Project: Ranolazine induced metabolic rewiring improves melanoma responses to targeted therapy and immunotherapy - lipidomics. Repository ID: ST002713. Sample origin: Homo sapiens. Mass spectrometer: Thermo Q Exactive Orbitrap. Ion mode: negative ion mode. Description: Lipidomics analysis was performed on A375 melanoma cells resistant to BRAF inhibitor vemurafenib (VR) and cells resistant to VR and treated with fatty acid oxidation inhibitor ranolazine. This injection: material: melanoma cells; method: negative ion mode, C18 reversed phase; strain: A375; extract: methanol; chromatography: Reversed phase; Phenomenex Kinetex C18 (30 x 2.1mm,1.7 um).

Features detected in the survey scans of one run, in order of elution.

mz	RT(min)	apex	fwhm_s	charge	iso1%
299.078	4.53	2.7e4	18	-	-
201.802	4.53	2.7e4	3	-	-
413.157	4.53	2.4e4	6	-	-
507.515	4.53	2.2e4	2	-	-
371.136	4.53	3.0e4	28	-	-
427.307	4.53	2.8e4	15	-	-
181.053	4.53	2.6e4	5	-	-
301.144	4.53	2.3e4	5	-	-
255.219	4.53	2.1e4	2	-	-
526.253	4.54	4.6e4	60	-	-
261.135	4.54	3.4e4	42	-	-
374.191	4.54	3.0e4	16	-	-
547.276	4.54	2.9e4	21	-	-
499.292	4.54	2.8e4	11	-	-
203.092	4.54	2.8e4	4	-	-
559.313	4.54	2.8e4	11	-	-
160.841	4.54	2.7e4	7	-	-
431.266	4.54	2.7e4	12	-	-
391.235	4.54	2.7e4	11	-	-
239.202	4.54	2.6e4	10	-	-
346.160	4.54	2.4e4	13	-	-
272.123	4.54	2.3e4	7	-	-
469.280	4.54	2.3e4	2	-	-
487.218	4.54	3.4e4	28	-	-
473.203	4.54	3.3e4	33	-	-
508.240	4.54	3.1e4	23	-	-
450.198	4.54	3.0e4	22	-	-
216.096	4.54	2.9e4	28	-	-
531.244	4.54	2.5e4	4	-	-
311.187	4.54	2.4e4	10	-	-
321.156	4.55	4.5e4	56	-	-
358.196	4.55	2.3e4	5	-	-
297.099	4.56	3.2e4	24	-	-
487.292	4.56	3.0e4	14	-	-
407.194	4.56	3.4e4	30	-	-
330.165	4.56	3.2e4	34	-	-
451.256	4.57	3.2e4	33	-	-
397.297	4.57	2.9e4	15	-	-
547.313	4.58	3.2e4	18	-	-
363.167	4.58	2.9e4	22	-	-
579.537	4.58	2.7e4	5	-	-
391.317	4.58	2.4e4	4	-	-
357.266	4.58	2.4e4	2	-	-
621.584	4.58	2.2e4	2	-	-
407.230	4.58	2.2e4	4	-	-
415.271	4.58	2.9e4	3	-	-
195.139	4.58	2.4e4	4	-	-
517.266	4.59	5.1e4	65	-	-
561.292	4.59	3.2e4	18	-	-
403.162	4.59	3.1e4	24	-	-
181.053	4.59	2.4e4	4	-	-
387.239	4.59	2.3e4	5	-	-
367.177	4.59	2.2e4	3	-	-
360.175	4.59	2.2e4	3	-	-
495.282	4.60	2.7e4	14	-	-
411.312	4.60	2.8e4	8	-	-
157.097	4.60	2.8e4	6	-	-
279.234	4.60	2.4e4	3	-	-
393.214	4.61	3.3e4	34	-	-
413.292	4.61	2.9e4	13	-	-
150.066	4.61	2.9e4	7	-	-
216.124	4.61	2.8e4	7	-	-
168.102	4.61	2.8e4	5	-	-
215.056	4.61	2.5e4	21	-	-
501.308	4.61	2.4e4	8	-	-
533.352	4.61	2.4e4	3	-	-
570.278	4.61	2.2e4	3	-	-
288.031	4.62	9.3e4	57	-	-
515.250	4.62	3.6e4	44	-	-
507.282	4.62	3.5e4	31	-	-
226.145	4.62	3.1e4	7	-	-
242.111	4.62	2.8e4	17	-	-
295.156	4.62	2.8e4	24	-	-
511.276	4.62	2.5e4	5	-	-
300.154	4.62	2.3e4	6	-	-
522.220	4.62	2.3e4	3	-	-
358.196	4.63	2.2e4	2	-	-
441.323	4.63	2.8e4	7	-	-
269.151	4.64	3.0e4	6	-	-
335.172	4.64	2.9e4	17	-	-
316.149	4.64	2.9e4	5	-	-
193.087	4.64	2.7e4	6	-	-
579.537	4.64	2.0e4	3	-	-
228.161	4.65	3.8e4	14	-	-
223.145	4.65	3.3e4	7	-	-
211.109	4.65	3.2e4	8	-	-
204.973	4.65	2.8e4	19	-	-
212.129	4.65	2.7e4	3	-	-
209.129	4.65	2.6e4	2	-	-
167.082	4.65	2.6e4	8	-	-
369.229	4.65	2.5e4	4	-	-
423.422	4.65	2.5e4	4	-	-
535.313	4.65	2.4e4	6	-	-
281.125	4.65	2.3e4	9	-	-
158.081	4.65	2.3e4	6	-	-
481.427	4.65	2.3e4	6	-	-
533.262	4.65	3.2e4	10	-	-
388.207	4.65	2.6e4	5	-	-
228.124	4.65	2.6e4	2	-	-
286.167	4.66	3.2e4	8	-	-
